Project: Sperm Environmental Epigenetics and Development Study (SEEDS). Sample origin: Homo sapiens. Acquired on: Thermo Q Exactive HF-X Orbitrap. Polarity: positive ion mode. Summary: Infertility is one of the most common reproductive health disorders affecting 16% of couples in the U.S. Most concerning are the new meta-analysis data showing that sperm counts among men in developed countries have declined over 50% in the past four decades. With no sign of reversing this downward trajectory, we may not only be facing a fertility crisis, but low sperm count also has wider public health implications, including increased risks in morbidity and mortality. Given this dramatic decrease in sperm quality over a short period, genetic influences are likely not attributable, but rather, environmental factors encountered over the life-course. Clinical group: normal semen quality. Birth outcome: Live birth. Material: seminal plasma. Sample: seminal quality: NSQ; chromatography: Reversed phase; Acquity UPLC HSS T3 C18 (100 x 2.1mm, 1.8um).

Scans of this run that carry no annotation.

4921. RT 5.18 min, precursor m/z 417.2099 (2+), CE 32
m/e  rel_int
811.4284  5
705.3206  6
687.3053  7
605.2979  9
583.3152  5
519.7485  5
468.2942  15
417.2106  100
408.7050  10
408.2037  29
367.1332  5
366.1281  37
362.1803  7
359.6953  11
350.6913  5
344.1646  6
322.1925  5
316.1756  7
294.1428  9
284.1717  12
266.1620  12
251.1002  5
229.1196  5
201.1234  43
186.1248  4
183.1121  4
159.0779  5
156.0772  7
147.1130  15
141.1017  4
130.0866  13
129.1026  24
110.0715  68
86.0967  15
84.0809  35
72.0815  5

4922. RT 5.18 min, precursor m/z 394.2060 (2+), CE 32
m/e  rel_int
560.2947  10
559.2937  46
559.1445  1
502.2724  4
460.2296  11
388.2166  3
254.1281  2
229.1193  16
202.1273  7
201.1236  100
201.0878  2
184.0981  4
183.1114  8
175.1185  2
172.0723  3
156.1029  6
141.1039  5
138.0924  2
129.1029  3
127.0506  2
112.0876  2
110.0717  5
100.0392  2
97.5712  1
88.0394  12
87.4038  2
87.0554  2
86.0964  31
84.0810  4
84.0447  2
72.0807  3
70.0654  7
58.4499  2

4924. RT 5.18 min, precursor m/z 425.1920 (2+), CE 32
m/e  rel_int
621.2643  4
603.2575  4
425.1931  100
417.1834  5
416.6828  26
416.1891  36
407.6772  4
407.1823  4
388.1696  5
368.1822  8
367.6791  22
361.1440  16
359.1707  8
358.6714  9
328.1192  5
311.6405  5
311.1370  23
310.1106  5
308.6237  4
303.6312  5
303.1257  5
302.6258  26
302.1316  23
266.1151  4
245.1106  17
244.6182  9
201.1239  14
183.1141  4
156.0768  4
147.1131  11
130.0865  8
129.1030  11
110.0710  17
88.0396  4
86.0964  26
84.0808  31

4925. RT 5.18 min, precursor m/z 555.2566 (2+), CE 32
m/e  rel_int
669.3173  8
668.9849  21
668.6515  37
668.3181  37
662.6506  6
635.9789  4
619.9672  4
533.7626  19
533.2610  45
501.9905  5
501.7414  14
501.4904  17
497.2360  4
244.1315  4
223.1102  6
216.0988  6
215.1395  13
199.0916  6
188.1473  10
187.1442  100
185.0914  5
157.0975  10
147.0766  40
143.1187  5
142.1231  9
136.0755  15
130.0501  28
129.1024  26
110.0715  39
105.0662  7
102.0549  4
102.0374  4
101.0710  23
86.0965  27
84.0807  18
84.0445  21

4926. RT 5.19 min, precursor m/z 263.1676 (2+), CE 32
m/e  rel_int
378.2388  17
360.2243  8
333.2187  10
315.2079  15
302.7824  13
288.0562  7
254.1606  15
248.9669  20
248.9015  14
245.0919  9
232.1550  10
231.6510  36
231.1598  28
223.1438  7
222.6467  68
222.1524  8
217.0955  14
213.6431  12
209.1496  8
208.6498  53
208.1571  9
206.0934  12
200.1411  14
199.6437  51
192.9082  9
191.1389  8
190.8728  6
190.6398  30
189.1014  11
177.1330  7
174.8998  17
158.1072  16
143.0002  7
84.9592  13
84.0810  100
70.0283  13

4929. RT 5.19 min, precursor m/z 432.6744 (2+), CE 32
m/e  rel_int
459.8813  14
459.5535  20
453.8813  6
428.4695  8
428.2145  21
427.9704  19
424.1698  9
423.9609  7
423.7056  22
423.4636  17
418.9528  6
410.2253  8
375.6678  14
367.1561  6
366.6630  9
348.1087  5
346.1311  7
344.1436  6
319.1242  25
318.6320  6
315.1985  8
237.0841  5
229.1181  14
213.0969  11
205.0835  10
201.1237  75
156.0766  20
147.1135  14
130.0868  13
129.1025  27
110.0714  56
101.1076  10
88.0389  6
86.0964  36
84.0809  100
84.0443  20

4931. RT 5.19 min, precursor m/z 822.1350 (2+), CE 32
m/e  rel_int
1025.0986  11
1010.4678  13
822.1238  100
818.8854  12
818.1438  19
817.8865  32
817.6202  31
817.3472  14
811.3871  20
811.1171  18
799.8605  12
796.3730  11
791.6224  14
785.3555  16
768.3350  10
767.3325  13
722.3397  10
606.2072  8
367.1461  8
343.6376  8
242.1517  10
213.1614  26
213.0884  8
203.1014  11
195.0875  9
186.1705  7
185.1646  52
184.1099  7
147.0775  12
136.0760  17
130.0503  19
129.1023  19
123.0244  7

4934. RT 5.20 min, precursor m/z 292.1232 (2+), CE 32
m/e  rel_int
579.2886  9
468.2893  21
397.2577  31
379.2397  10
367.4046  9
302.7907  16
284.1696  33
283.6543  26
283.1596  18
277.9198  23
274.0912  15
266.1619  22
263.6603  16
261.8884  24
251.1520  43
247.6192  17
239.1040  21
234.6497  34
234.1260  13
219.8673  11
187.0694  18
166.0592  15
159.0754  80
157.1313  9
156.0765  35
147.1129  19
142.0491  18
130.0861  17
129.1023  18
113.0704  10
110.0716  100
86.0962  41
84.0804  38
74.0238  14
70.0290  49
60.0444  9

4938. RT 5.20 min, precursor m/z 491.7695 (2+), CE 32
m/e  rel_int
868.4479  6
867.4677  17
754.3874  6
628.3327  4
600.3523  2
569.2926  2
491.7687  42
483.2584  2
434.7370  4
434.2387  12
426.2253  2
425.7290  5
425.2319  3
420.7379  5
420.2402  15
416.7173  3
411.7282  5
378.7223  2
297.1555  2
240.1335  11
229.1527  6
223.1075  2
222.1236  5
216.1345  3
198.1229  2
195.1125  4
186.0887  4
152.1438  4
131.0822  2
129.1023  42
117.0738  4
116.0707  100
86.0965  14
84.0808  24
84.0447  4
70.0653  15

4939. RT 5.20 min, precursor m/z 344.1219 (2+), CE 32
m/e  rel_int
284.3821  15
229.1170  34
201.1227  100
197.1234  16
188.0721  29
159.0911  21
130.0651  35
129.1019  36
110.0710  50
99.0132  15
88.0395  40
86.0961  42
84.0811  20
72.0807  37

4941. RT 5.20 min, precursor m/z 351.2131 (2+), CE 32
m/e  rel_int
460.2926  5
459.2927  27
361.2262  5
360.2239  41
325.1895  3
324.1931  10
296.2003  6
262.1590  4
261.1559  57
244.1293  15
243.1404  9
230.6518  4
230.1497  15
226.1180  17
225.1227  9
215.1392  27
214.1176  6
209.0918  12
199.1435  7
198.1262  5
197.1285  48
197.0884  3
185.1655  3
171.1492  14
157.0978  3
147.1131  23
141.0669  6
130.0868  13
129.1024  46
129.0664  5
102.0550  10
86.0965  37
84.0808  14
84.0444  16
72.0809  100
55.0546  6

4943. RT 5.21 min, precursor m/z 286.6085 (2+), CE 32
m/e  rel_int
457.1870  6
368.1211  11
350.1129  5
286.6099  10
278.0923  8
277.6063  6
274.1198  8
264.1077  11
263.6056  44
256.1118  5
255.5942  12
255.0935  52
254.6006  23
253.0925  18
246.0868  10
236.0664  8
235.0825  11
225.0979  24
208.0709  15
207.0882  7
206.5933  7
206.0926  30
189.0757  5
188.0707  48
181.1107  5
170.0598  18
164.0826  17
159.0921  31
156.0771  38
146.0601  9
132.0820  6
131.0685  8
130.0653  100
110.0714  50
74.0239  6
70.0289  20

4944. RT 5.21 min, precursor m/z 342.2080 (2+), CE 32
m/e  rel_int
460.2892  2
459.2924  12
361.2249  5
360.2240  32
325.1905  2
324.1956  9
296.1966  6
262.1587  4
261.1557  46
244.1294  12
243.1406  4
230.1502  10
226.1194  14
225.1238  7
215.1383  2
214.1186  4
209.0920  9
199.1447  4
198.1294  4
197.1284  35
184.1077  3
171.1488  10
169.0960  2
157.0972  2
147.1127  21
141.0655  4
130.0863  10
129.1024  38
129.0656  4
86.0965  23
84.0808  15
84.0444  9
73.0842  3
72.0808  100
70.0652  3
55.0546  6

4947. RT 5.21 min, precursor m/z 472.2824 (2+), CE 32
m/e  rel_int
731.4072  17
585.3293  6
577.9197  8
577.5969  8
536.7501  8
536.2646  16
486.7218  13
466.2135  10
465.8842  15
440.2157  6
298.1395  13
296.1953  9
226.0782  8
221.1032  6
216.0968  8
213.1614  16
201.1228  12
187.1444  21
187.1100  6
185.1658  42
183.1154  7
147.0769  32
136.0757  15
130.0498  21
129.1023  46
129.0671  6
110.0715  83
102.0548  7
101.0707  19
86.0965  100
84.0809  39
84.0446  53
83.0604  10
72.0809  73
70.0652  60
69.0699  8

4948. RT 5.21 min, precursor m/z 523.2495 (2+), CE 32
m/e  rel_int
840.4040  17
839.4020  44
811.4105  18
802.4026  11
630.2656  25
629.2646  100
612.2374  18
601.2706  15
568.3267  10
515.2225  24
505.2391  11
463.7196  16
420.2094  10
406.7075  32
406.2063  96
397.6934  16
364.1646  11
363.6616  32
355.1491  21
315.1344  16
244.0929  17
216.0979  19
207.0974  66
189.0869  53
183.1495  21
171.0766  19
130.0498  12
120.0656  48
112.0873  11
110.0716  11
102.0549  21
88.0392  13
87.0553  21
86.0965  21
84.0445  13
74.0601  11

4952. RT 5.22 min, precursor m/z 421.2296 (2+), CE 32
m/e  rel_int
570.3678  4
442.2711  14
399.7363  38
399.3504  7
399.2350  100
390.2335  4
370.7262  6
350.7105  4
329.2009  3
285.1609  5
214.1267  4
213.1236  13
209.0953  4
197.1026  6
186.9588  3
141.0649  9
129.1024  20
128.6219  3
122.3774  4
116.0707  17
113.0708  11
110.0966  6
110.0713  9
88.4197  3
86.0964  9
84.0806  13
84.0445  7
72.0810  4
70.0651  15

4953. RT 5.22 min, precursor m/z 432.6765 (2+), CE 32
m/e  rel_int
775.8635  7
536.2619  27
527.7460  9
459.8801  11
459.5518  19
453.5425  11
428.7133  7
428.2086  24
427.9597  9
423.9598  20
423.7132  46
423.4587  28
421.7197  11
339.6555  10
319.1235  6
315.1973  8
297.1830  7
253.0925  7
229.1198  18
217.1430  6
205.0840  22
204.0981  8
202.1267  8
201.1237  100
187.0729  8
183.1155  11
156.1030  9
156.0772  15
129.1028  23
110.0712  71
88.0396  15
86.0963  42
84.0810  39
84.0445  28
72.0816  7
70.0653  11

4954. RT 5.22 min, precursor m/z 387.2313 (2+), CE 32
m/e  rel_int
527.8856  8
404.7100  15
387.2282  39
381.2133  9
380.8722  30
378.2203  10
375.1937  12
369.2066  11
189.5864  9
156.0790  17
129.1022  27
110.0715  100
86.0966  13
84.0811  38
84.0448  9
70.0649  15
69.1437  8
58.1800  9

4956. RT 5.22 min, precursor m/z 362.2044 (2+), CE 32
m/e  rel_int
491.2407  6
468.2336  6
449.7506  6
449.2446  14
400.2055  6
399.7106  13
356.5157  19
356.1823  27
294.1572  5
258.1026  6
237.1352  15
220.1084  7
216.1357  10
209.1407  5
203.5975  9
195.0793  5
189.5998  14
171.0633  13
170.0600  100
166.0607  11
159.0919  30
147.0764  14
144.0814  10
143.1183  7
142.0653  5
132.0810  42
130.0667  6
130.0480  17
129.1023  36
110.0714  35
102.0550  12
86.0965  16
84.0809  21
84.0445  22
74.0602  6
72.0806  5

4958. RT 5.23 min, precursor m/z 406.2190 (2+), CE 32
m/e  rel_int
583.3235  19
582.3396  10
544.9830  3
468.2945  6
406.2225  16
397.2400  4
348.7077  5
292.1674  3
284.1706  13
266.1610  10
251.1499  4
229.1183  10
202.1269  9
201.1232  100
201.0804  4
186.0918  3
183.1133  7
156.1028  7
156.0764  7
147.1123  3
141.1019  7
134.1846  3
130.0862  5
129.1032  6
111.0756  3
110.0713  38
99.7515  3
88.0392  10
86.0963  35
84.0808  6

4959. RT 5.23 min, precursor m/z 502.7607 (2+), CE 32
m/e  rel_int
890.4245  2
889.4402  6
862.4500  3
861.4575  7
776.3624  3
748.3771  4
665.3287  3
650.3248  4
502.7603  100
445.7270  6
445.2278  17
436.2238  3
431.7324  3
431.2295  15
371.2327  3
260.1953  14
243.1777  3
240.1367  10
229.1584  4
222.1205  3
215.1385  3
201.1273  2
147.1122  3
147.0773  5
138.0529  3
136.0759  4
130.0505  5
129.1024  59
116.0706  37
110.0716  15
101.0717  4
86.0963  20
84.0809  19
84.0445  11
72.0804  6
70.0654  21

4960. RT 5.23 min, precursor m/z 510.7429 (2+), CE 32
m/e  rel_int
510.7441  100
502.2425  5
501.7401  9
499.2529  2
495.7402  3
488.7296  2
462.7120  4
462.2205  15
453.7150  2
453.2105  7
447.2126  2
439.7156  3
439.2143  12
430.2086  4
424.2081  4
405.6740  4
396.6687  9
391.1762  3
387.6595  2
382.6701  5
381.6576  2
373.6669  2
368.1693  2
367.6676  3
341.6480  2
332.6383  2
326.1502  3
309.1253  2
308.6298  3
130.0494  2
129.1028  8
129.0668  2
110.0714  8
86.0963  6
84.0808  9
84.0444  4

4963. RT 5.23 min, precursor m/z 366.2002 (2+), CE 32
m/e  rel_int
491.2951  6
490.2868  21
366.2023  43
358.1902  5
357.6896  24
357.1968  9
349.1821  6
348.6818  12
325.1522  6
309.6591  8
260.1972  24
243.1704  4
243.1159  4
242.1136  44
240.1340  16
231.0965  5
214.1190  18
203.1036  6
181.0616  8
155.0823  7
147.1135  5
132.1022  25
131.0816  67
130.1050  6
129.1025  100
102.0552  6
101.0706  4
87.0551  8
86.0965  55
86.0601  6
84.0808  48
84.0445  12
70.0288  6
68.0495  8
60.0447  9
58.0654  5

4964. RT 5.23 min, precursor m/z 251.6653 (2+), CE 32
m/e  rel_int
390.2442  2
389.2400  13
372.2284  2
371.2276  13
353.2152  1
276.1588  1
260.1958  7
258.1422  6
251.6663  5
241.1366  3
240.1340  32
236.9941  4
223.1081  1
222.1235  6
218.9804  2
215.1435  1
206.9799  5
195.1125  2
188.9698  3
177.0545  3
154.0851  4
147.1141  3
139.0870  2
138.0530  6
130.1066  2
129.1023  62
129.0794  1
127.0874  1
87.1001  4
86.0964  100
84.0807  13
84.0446  1
69.0698  8

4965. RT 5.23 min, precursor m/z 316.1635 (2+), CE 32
m/e  rel_int
485.2524  2
484.2516  10
466.2338  1
397.2173  4
329.1789  2
284.1369  3
267.1076  9
266.1264  3
257.1010  3
249.0983  6
248.1136  4
235.1090  3
221.1032  3
220.1204  2
211.0967  6
207.1126  7
201.1249  2
173.1284  5
162.0917  3
157.0799  1
156.0768  31
144.1027  1
137.0605  4
127.0746  1
121.0845  6
120.0809  100
110.0714  13
109.0649  2
103.0542  3
101.0707  6
86.0965  6
85.0284  11
84.0446  2
60.0810  3

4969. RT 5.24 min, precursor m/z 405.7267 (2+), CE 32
m/e  rel_int
583.3356  5
582.3359  18
565.3077  4
468.2922  7
436.2280  4
414.1995  3
405.7271  38
397.2413  5
396.7230  3
348.2141  7
343.1615  3
322.1866  2
299.1712  3
284.1716  15
266.1613  10
251.1509  5
229.1185  13
202.1270  6
201.1235  100
186.0875  5
184.0956  3
183.1132  8
158.0924  4
156.1030  6
156.0768  8
147.1131  8
141.1023  8
138.0917  3
130.0863  5
129.1024  6
110.0715  48
88.0394  13
87.0554  5
86.0965  36
84.0809  6
70.0288  3

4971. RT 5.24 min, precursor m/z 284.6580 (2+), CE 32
m/e  rel_int
539.7013  3
456.2130  3
455.2234  26
437.2152  3
340.1940  4
302.7972  3
288.2325  3
284.6565  4
269.1595  9
268.9818  4
267.1084  5
266.1159  21
248.1065  3
239.1066  6
171.0452  3
170.0402  5
159.0774  3
157.0780  3
156.0769  77
155.0877  20
154.0839  22
154.0361  3
153.0352  25
152.0320  26
142.1223  10
129.1011  4
128.0711  3
110.0713  50
87.1002  3
86.0964  100
84.9597  2
81.6490  2
50.5767  2

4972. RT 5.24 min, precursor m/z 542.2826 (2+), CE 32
m/e  rel_int
673.3497  11
673.0237  12
634.3342  14
533.7137  19
533.2288  23
532.2477  7
520.7101  8
520.2073  18
511.6973  12
511.2101  15
504.5758  10
504.2375  12
502.6954  7
491.7046  16
478.1561  10
400.2065  8
399.7112  28
381.1519  16
363.1554  8
254.1248  8
241.0797  13
229.1168  7
202.1252  8
201.1236  55
195.0814  11
185.1637  7
147.0763  36
130.0491  34
129.1024  44
110.0714  100
105.0653  7
102.0550  18
101.0713  18
86.0965  53
84.0809  31
84.0445  63

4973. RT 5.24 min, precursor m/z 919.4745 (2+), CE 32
m/e  rel_int
1512.6150  2
1511.6904  4
1510.6919  5
921.0576  1
919.4648  100
915.4098  2
911.4485  4
910.9567  7
910.4575  3
812.9150  3
812.4262  6
756.8636  2
756.3654  13
755.8733  16
747.3474  2
699.3026  2
682.8212  2
675.3738  2
460.2844  2
332.1933  4
313.1471  2
310.2106  2
267.1111  2
261.1564  3
226.0786  2
225.0985  2
216.0984  3
215.1400  5
197.1310  6
187.1435  5
159.0914  2
157.0977  2
147.1129  2
142.1234  2
132.0774  2
129.1024  10

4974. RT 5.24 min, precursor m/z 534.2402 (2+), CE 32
m/e  rel_int
1045.4868  1
802.4158  1
687.3633  2
634.2211  2
534.2405  100
526.2277  2
525.7277  5
525.2393  2
515.2233  1
512.2304  1
503.7402  1
503.2402  4
484.2198  4
483.7157  13
475.2066  2
474.7151  1
439.2174  1
417.7059  1
417.1996  2
412.6960  2
381.1007  4
309.1169  1
266.0744  2
244.0919  1
229.0822  1
216.0990  1
183.1500  2
129.1025  3
110.0716  4
102.0549  1
88.0392  1
87.0552  2
86.0963  2
84.0813  2
84.0445  2
74.0599  1
